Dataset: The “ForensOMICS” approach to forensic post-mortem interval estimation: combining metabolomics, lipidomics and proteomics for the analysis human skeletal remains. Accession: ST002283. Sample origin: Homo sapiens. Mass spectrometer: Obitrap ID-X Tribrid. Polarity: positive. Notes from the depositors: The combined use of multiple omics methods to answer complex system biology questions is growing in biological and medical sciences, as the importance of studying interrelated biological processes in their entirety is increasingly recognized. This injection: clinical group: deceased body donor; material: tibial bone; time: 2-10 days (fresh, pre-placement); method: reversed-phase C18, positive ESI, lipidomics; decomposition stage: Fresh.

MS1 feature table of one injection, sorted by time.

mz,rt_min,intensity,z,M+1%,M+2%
874.6778,8.00,5.4e5,-,-,-
826.6774,8.01,3.4e6,1,54,-
800.6526,8.01,1.4e6,-,-,-
1012.7802,8.01,8.9e5,1,80,-
996.8136,8.01,7.0e5,-,-,-
1028.7758,8.01,5.5e5,-,-,-
772.6213,8.02,2.1e6,1,52,-
710.5585,8.04,1.5e6,1,60,-
828.6573,8.05,2.3e6,1,57,-
868.6851,8.05,8.2e5,-,-,-
900.6960,8.07,6.4e5,-,-,-
684.5784,8.07,5.3e5,-,-,-
853.6966,8.08,1.2e6,-,-,-
537.5370,8.08,9.4e5,1,33,-
577.7459,8.08,8.1e5,-,-,-
837.6654,8.09,2.9e6,-,-,-
656.5843,8.09,6.7e5,-,-,-
548.3947,8.09,5.7e5,-,-,-
763.6291,8.10,2.0e6,-,-,-
805.6398,8.10,1.3e6,-,-,-
948.7200,8.10,1.1e6,-,-,-
768.5990,8.10,8.2e5,1,50,-
716.5538,8.10,6.0e5,-,-,-
1023.8292,8.10,5.7e5,-,-,-
959.7311,8.10,5.7e5,-,-,-
670.5632,8.10,5.2e5,-,-,-
862.6777,8.11,3.6e6,1,62,-
1008.8442,8.11,1.8e6,-,-,-
852.6928,8.11,1.4e6,-,-,-
712.5731,8.11,1.1e6,1,52,-
981.8213,8.11,9.0e5,1,91,-
1013.7955,8.11,5.5e5,-,-,-
905.6932,8.11,5.5e5,-,-,-
563.0703,8.12,5.3e5,-,-,-
792.6365,8.13,2.7e6,1,62,-
800.6259,8.13,1.7e6,-,-,-
809.6333,8.13,5.3e5,-,-,-
788.6423,8.16,1.4e6,1,64,-
833.7005,8.16,9.0e5,-,-,-
809.6706,8.16,5.7e5,-,-,-
925.7116,8.17,3.6e6,-,-,-
710.5950,8.17,2.9e6,1,43,-
909.7207,8.17,2.9e6,-,-,-
804.6366,8.17,2.5e6,-,-,-
958.8046,8.17,2.5e6,1,71,-
725.5777,8.17,2.4e6,-,-,-
923.6958,8.17,2.2e6,1,47,-
826.6411,8.17,2.1e6,1,56,-
1006.8298,8.17,2.0e6,1,71,-
979.7649,8.17,1.9e6,-,-,-
738.5895,8.17,1.6e6,1,50,-
807.6520,8.17,1.5e6,-,-,-
1036.7715,8.17,1.5e6,-,-,-
781.6371,8.17,1.4e6,-,-,-
801.6288,8.17,1.3e6,-,-,-
1009.8479,8.17,1.2e6,-,-,-
1003.7662,8.17,1.1e6,-,-,-
770.6479,8.17,1.1e6,1,54,-
1018.7572,8.17,1.1e6,-,-,-
594.4465,8.17,1.1e6,-,-,-
897.6810,8.17,1.0e6,-,-,-
1034.8608,8.17,8.7e5,-,-,-
700.5726,8.17,8.4e5,-,-,-
1022.8257,8.17,8.3e5,-,-,-
1001.7525,8.17,6.6e5,-,-,-
943.7971,8.17,6.5e5,-,-,-
1036.8758,8.17,6.5e5,-,-,-
999.7922,8.17,6.5e5,-,-,-
1000.8122,8.17,6.2e5,-,-,-
834.6864,8.17,6.1e5,-,-,-
696.5789,8.17,6.0e5,-,-,-
419.3175,8.17,6.0e5,-,-,-
572.4338,8.17,5.3e5,-,-,-
1097.7990,8.17,5.3e5,-,-,-
886.6775,8.17,5.1e5,-,-,-
602.4442,8.17,5.1e5,-,-,-
951.7278,8.18,3.4e6,-,-,-
867.7106,8.18,2.8e6,-,-,-
552.5366,8.18,2.4e6,1,36,-
950.7231,8.18,1.6e6,-,-,-
534.5262,8.18,1.5e6,1,40,-
742.6204,8.18,1.4e6,1,49,-
832.6679,8.18,1.3e6,1,38,-
932.7192,8.18,1.2e6,-,-,-
980.8188,8.18,1.2e6,-,-,-
736.5742,8.18,1.1e6,1,64,-
984.8069,8.18,9.1e5,-,-,-
705.0137,8.18,7.1e5,-,-,-
778.5496,8.18,6.2e5,-,-,-
878.6732,8.18,6.1e5,1,81,-
957.7007,8.18,5.8e5,-,-,-
869.6886,8.18,5.7e5,-,-,-
796.6661,8.21,2.7e6,1,44,-
751.5931,8.21,2.1e6,-,-,-
1146.3285,8.21,5.6e5,1,106,-
578.0805,8.21,5.2e5,-,-,-
726.5893,8.22,2.7e6,1,51,-
756.5999,8.23,5.9e5,-,-,-
822.6825,8.26,3.4e6,1,58,16
949.7147,8.26,2.7e6,-,-,-
1002.7612,8.26,1.5e6,-,-,-
907.7045,8.26,1.1e6,-,-,-
814.6380,8.26,9.0e5,1,61,-
901.7137,8.26,8.4e5,-,-,-
698.5944,8.26,8.4e5,1,50,-
1096.7958,8.26,8.0e5,-,-,-
563.4047,8.26,7.0e5,-,-,-
1028.7760,8.26,6.8e5,1,73,-
533.7194,8.26,6.7e5,-,-,-
1184.8484,8.26,6.1e5,-,-,-
849.6642,8.26,5.8e5,-,-,-
889.7457,8.26,5.5e5,-,-,-
736.6108,8.27,3.1e6,1,51,-
821.6706,8.27,2.6e6,-,-,-
856.6874,8.27,2.2e6,-,-,-
757.6019,8.27,5.8e5,-,-,-
683.0017,8.27,5.1e5,-,-,-
782.6168,8.28,2.8e6,1,49,-
768.5993,8.29,5.5e5,1,68,-
716.6046,8.30,6.1e5,-,-,-
682.5638,8.30,6.0e5,-,-,-
624.4580,8.30,5.2e5,-,-,-
770.6126,8.30,5.1e5,-,-,-
841.6590,8.31,6.3e5,-,-,-
808.6317,8.32,2.5e6,1,70,-
846.6830,8.33,3.3e6,-,-,-
714.5903,8.33,1.6e6,1,47,-
700.6107,8.33,7.6e5,-,-,-
926.7970,8.33,7.5e5,-,-,-
797.6337,8.33,7.0e5,-,-,-
872.6984,8.33,5.4e5,-,-,-
833.6552,8.33,8.5e5,-,-,-
1140.8213,8.33,6.7e5,-,-,-
843.6741,8.33,5.5e5,-,-,-
803.6651,8.35,8.3e5,-,-,-
712.6103,8.37,1.8e6,1,54,-
740.6392,8.37,8.3e5,-,-,-
866.6712,8.37,8.1e5,-,-,-
975.7277,8.37,5.4e5,-,-,-
684.2048,8.38,1.5e6,1,63,-
822.6464,8.38,1.5e6,-,-,-
888.7377,8.38,5.5e5,-,-,-
968.7417,8.39,3.1e6,-,-,-
778.6207,8.39,2.6e6,1,52,-
762.6262,8.39,2.4e6,1,52,-
882.7426,8.39,6.9e5,-,-,-
959.7346,8.39,5.9e5,-,-,-
873.6862,8.39,5.7e5,-,-,-
1046.7867,8.39,5.6e5,-,-,-
696.5790,8.39,5.5e5,-,-,-
985.7131,8.39,5.3e5,-,-,-
369.3533,8.39,1.6e6,-,-,-
549.4893,8.39,9.4e5,-,-,-
933.7199,8.39,9.0e5,-,-,-
367.3377,8.39,5.4e5,-,-,-
425.3680,8.39,5.3e5,-,-,-
994.7565,8.40,3.2e6,-,-,-
708.5795,8.40,1.3e6,-,-,-
908.7530,8.40,8.7e5,-,-,-
874.6775,8.40,6.6e5,-,-,-
574.4853,8.40,6.1e5,-,-,-
744.5864,8.40,5.5e5,-,-,-
1048.8026,8.40,5.5e5,-,-,-
889.6948,8.40,5.3e5,-,-,-
660.5582,8.42,9.2e5,1,46,-
908.7555,8.42,6.8e5,-,-,-
835.6866,8.42,6.7e5,1,81,-
923.6400,8.42,6.1e5,-,-,-
995.7598,8.43,2.1e6,1,81,-
856.6869,8.44,2.5e6,1,57,34
854.6732,8.44,2.1e6,1,69,-
778.0481,8.44,1.2e6,-,-,-
843.5856,8.44,8.6e5,-,-,-
709.5828,8.44,7.6e5,-,-,-
873.6980,8.44,6.8e5,-,-,-
832.6341,8.44,5.4e5,-,-,-
929.7623,8.45,3.2e6,-,-,-
848.6983,8.45,3.0e6,-,-,-
575.5051,8.45,2.8e6,-,-,-
584.5266,8.45,2.6e6,1,47,-
844.6681,8.45,2.6e6,1,54,-
847.6859,8.45,2.0e6,-,-,-
722.5952,8.45,1.2e6,1,44,-
716.6065,8.45,1.1e6,1,47,-
716.5536,8.45,8.0e5,-,-,-
1038.7799,8.45,6.5e5,-,-,-
761.6150,8.45,6.2e5,-,-,-
1019.8336,8.45,5.9e5,-,-,-
734.5964,8.46,1.6e6,-,-,-
810.6822,8.46,6.4e5,-,-,-
700.6105,8.47,1.5e6,1,53,-
827.7147,8.48,1.9e6,1,56,-
739.6292,8.48,1.8e6,-,-,-
760.6127,8.48,1.1e6,-,-,-
844.0867,8.48,7.6e5,-,-,-
974.7303,8.48,7.0e5,-,-,-
1010.7519,8.48,6.9e5,-,-,-
861.6686,8.48,5.1e5,-,-,-
848.6619,8.49,1.2e6,1,46,-
1026.8540,8.49,8.1e5,-,-,-
733.5567,8.49,7.0e5,-,-,-
735.5994,8.49,6.8e5,-,-,-
909.7981,8.49,6.1e5,-,-,-
791.5959,8.49,5.5e5,-,-,-
882.7031,8.50,2.4e6,1,86,-
900.7305,8.50,2.2e6,1,75,-
788.6432,8.50,1.9e6,1,50,-
997.7781,8.50,1.4e6,-,-,-
998.8261,8.50,9.1e5,1,49,-
823.6492,8.50,8.7e5,-,-,-
1000.7456,8.50,7.2e5,-,-,-
733.5995,8.50,5.6e5,-,-,-
816.6755,8.51,7.4e5,-,-,-
1025.8444,8.51,7.0e5,-,-,-
388.2561,8.51,6.1e5,-,-,-
799.5595,8.52,1.1e6,-,-,-
576.5084,8.52,1.0e6,-,-,-
1031.7979,8.52,5.6e5,-,-,-
759.5766,8.53,2.1e6,1,63,26
814.6700,8.53,2.0e6,-,-,-
744.6529,8.53,7.1e5,-,-,-
829.6186,8.53,5.9e5,-,-,-
759.6138,8.54,5.7e5,-,-,-
1048.8017,8.54,5.3e5,-,-,-
1009.7442,8.54,5.2e5,-,-,-
800.6577,8.55,1.1e6,-,-,-
666.6418,8.55,8.6e5,1,51,-
757.5985,8.55,7.8e5,-,-,-
874.6781,8.55,7.3e5,-,-,-
771.0539,8.55,6.2e5,-,-,-
614.4505,8.55,5.3e5,-,-,-
953.7890,8.55,5.1e5,-,-,-
807.6861,8.56,3.3e6,-,-,-
959.7245,8.56,6.9e5,-,-,-
815.6754,8.56,6.1e5,-,-,-
865.5979,8.56,5.5e5,-,-,-
835.7159,8.57,3.0e6,1,56,-
785.5921,8.57,2.3e6,1,35,-
876.6939,8.57,1.2e6,1,71,-
550.5572,8.57,9.6e5,-,-,-
878.6418,8.57,7.1e5,-,-,-
778.5497,8.57,6.2e5,-,-,-
696.6518,8.57,5.4e5,-,-,-
761.6548,8.58,1.4e6,-,-,-
926.7500,8.58,1.4e6,-,-,-
764.6063,8.58,6.1e5,-,-,-
601.5210,8.59,3.4e6,1,40,-
748.6112,8.59,2.3e6,1,48,-
482.3709,8.59,5.2e5,-,-,-
927.7290,8.60,3.5e6,1,47,-
1004.7764,8.60,1.9e6,-,-,-
664.5895,8.60,1.6e6,1,45,-
899.6981,8.60,1.5e6,-,-,-
831.6957,8.60,1.2e6,1,49,-
902.1294,8.60,9.4e5,-,-,-
619.5317,8.60,9.2e5,1,63,-
700.5738,8.60,8.4e5,-,-,-
795.6869,8.60,8.2e5,-,-,-
1081.8034,8.60,7.8e5,-,-,-
563.0696,8.60,6.8e5,-,-,-
686.5590,8.60,6.8e5,-,-,-
831.6355,8.60,6.2e5,-,-,-
904.6918,8.60,5.1e5,-,-,-
777.6452,8.61,1.8e6,-,-,-
926.7189,8.61,1.7e6,-,-,-
717.6242,8.61,1.6e6,1,25,-
886.7313,8.61,1.6e6,1,90,-
834.6151,8.61,8.2e5,-,-,-
1010.8598,8.61,7.3e5,-,-,-
672.5278,8.61,6.9e5,-,-,-
985.7428,8.61,6.7e5,-,-,-
1001.7474,8.61,5.1e5,-,-,-
939.6892,8.61,5.0e5,-,-,-
774.6273,8.61,1.8e6,-,-,-
801.6755,8.61,1.1e6,-,-,-
641.5136,8.61,8.8e5,-,-,-
1010.7548,8.61,5.4e5,-,-,-
873.6850,8.61,5.2e5,-,-,-
712.5742,8.64,3.5e6,-,-,-
800.6735,8.64,3.4e6,-,-,-
716.6208,8.64,3.4e6,-,-,-
899.7707,8.65,1.0e6,-,-,-
982.8341,8.65,8.4e5,-,-,-
843.6334,8.67,7.5e5,1,57,-
592.5680,8.68,1.2e6,-,-,-
549.9194,8.68,6.5e5,-,-,-
783.6849,8.68,6.2e5,-,-,-
1134.7895,8.68,5.2e5,-,-,-
1008.8461,8.69,1.6e6,1,60,-
958.7357,8.69,1.1e6,1,47,-
828.6582,8.69,8.7e5,1,61,-
842.7009,8.69,6.8e5,-,-,-
811.6071,8.69,6.6e5,-,-,-
877.6951,8.69,6.1e5,-,-,-
926.7941,8.70,2.6e6,-,-,-
885.7201,8.70,1.9e6,-,-,-
1020.7722,8.70,1.5e6,1,69,-
786.6266,8.70,9.3e5,-,-,-
775.6318,8.70,9.0e5,-,-,-
756.5366,8.70,7.1e5,-,-,-
906.7019,8.70,6.3e5,-,-,-
976.7466,8.71,1.4e6,-,-,-
1080.7999,8.71,1.3e6,-,-,-
700.5738,8.71,1.0e6,-,-,-
1037.7758,8.71,9.9e5,1,66,-
822.0739,8.71,8.8e5,-,-,-
1108.7741,8.71,7.5e5,1,62,-
880.6171,8.71,6.6e5,-,-,-
1184.8477,8.71,6.4e5,-,-,-
908.7524,8.71,5.1e5,-,-,-
889.6963,8.72,6.7e5,-,-,-
835.7156,8.72,3.2e6,1,60,-
995.8330,8.72,2.4e6,-,-,-
724.6107,8.72,1.6e6,1,63,-
713.5775,8.73,1.7e6,-,-,-
701.5770,8.73,7.1e5,-,-,-
983.8370,8.73,6.7e5,-,-,-
900.6976,8.73,5.6e5,-,-,-
977.7490,8.74,1.0e6,-,-,-
770.6510,8.75,2.6e6,-,-,-
731.5450,8.75,5.6e5,-,-,-
985.7363,8.75,5.3e5,-,-,-
828.6774,8.76,1.4e6,1,52,-
996.8378,8.76,7.2e5,-,-,-
866.1009,8.76,7.0e5,-,-,-
1048.8020,8.76,6.6e5,-,-,-
750.6261,8.77,3.4e6,1,51,-
738.5899,8.77,2.7e6,1,57,-
1006.7912,8.77,1.6e6,-,-,-
800.6414,8.77,1.6e6,1,29,-
888.6939,8.77,1.2e6,-,-,-
914.7103,8.78,1.6e6,1,64,-
854.7021,8.78,9.0e5,-,-,-
577.7459,8.78,5.2e5,-,-,-
744.5855,8.80,6.1e5,-,-,-
760.5802,8.80,6.1e5,-,-,-
756.5365,8.80,5.8e5,-,-,-
924.1436,8.80,5.7e5,-,-,-
557.9164,8.80,5.4e5,-,-,-
778.5502,8.80,5.1e5,-,-,-
388.2562,8.80,5.1e5,-,-,-
953.8211,8.81,3.0e6,1,23,-
989.7859,8.81,2.2e6,-,-,-
929.7449,8.81,2.0e6,-,-,-
853.6959,8.81,1.9e6,-,-,-
747.6157,8.81,9.3e5,-,-,-
771.0535,8.81,5.6e5,-,-,-
1022.7869,8.82,1.7e6,1,62,-
810.6465,8.82,1.1e6,1,63,-
505.3914,8.82,7.4e5,-,-,-
714.5862,8.82,6.4e5,1,72,-
759.5758,8.82,5.6e5,-,-,-
740.6048,8.84,2.4e6,1,57,-
726.6258,8.84,2.0e6,-,-,-
986.7667,8.84,1.9e6,-,-,-
872.6990,8.84,1.3e6,1,57,-
1005.7801,8.84,1.1e6,-,-,-
698.5951,8.84,1.0e6,1,49,-
854.6717,8.84,9.7e5,-,-,-
937.8278,8.84,7.2e5,-,-,-
858.6040,8.84,7.1e5,-,-,-
923.6939,8.84,7.1e5,-,-,-
856.6773,8.84,5.4e5,-,-,-
832.6681,8.85,2.2e6,1,55,-
773.6287,8.85,8.3e5,-,-,-
568.5681,8.85,6.3e5,-,-,-
798.6428,8.85,5.1e5,-,-,-
766.6200,8.86,1.8e6,1,52,-
880.6878,8.86,8.4e5,-,-,-
624.5577,8.86,6.4e5,-,-,-
712.6104,8.87,2.3e6,1,56,-
936.8224,8.87,1.4e6,-,-,-
860.7017,8.87,1.2e6,1,48,-
855.6729,8.87,1.0e6,-,-,-
369.3533,8.87,6.5e5,-,-,-
1031.7964,8.87,6.4e5,-,-,-
782.6869,8.87,5.7e5,-,-,-
705.0144,8.87,5.2e5,-,-,-
776.6419,8.88,3.4e6,-,-,-
958.8072,8.88,2.2e6,1,74,-
972.7379,8.88,1.9e6,1,54,21
962.8378,8.88,1.6e6,1,47,-
565.5680,8.88,1.1e6,1,59,-
1004.8212,8.88,8.5e5,-,-,-
940.7272,8.88,6.7e5,-,-,-
859.7022,8.88,6.5e5,-,-,-
1024.7979,8.88,5.7e5,-,-,-
927.7707,8.88,5.7e5,-,-,-
742.6204,8.89,2.2e6,1,56,15
801.6233,8.90,1.0e6,-,-,-
825.7013,8.91,2.6e6,1,30,-
1005.8218,8.91,6.5e5,-,-,-
714.6234,8.91,6.3e5,-,-,-
769.5975,8.91,5.8e5,-,-,-
594.4470,8.91,5.2e5,-,-,-
491.3755,8.92,7.5e5,-,-,-
773.5915,8.92,6.4e5,-,-,-
946.7233,8.93,1.2e6,1,58,-
785.6309,8.93,7.5e5,-,-,-
696.5792,8.93,5.6e5,-,-,-
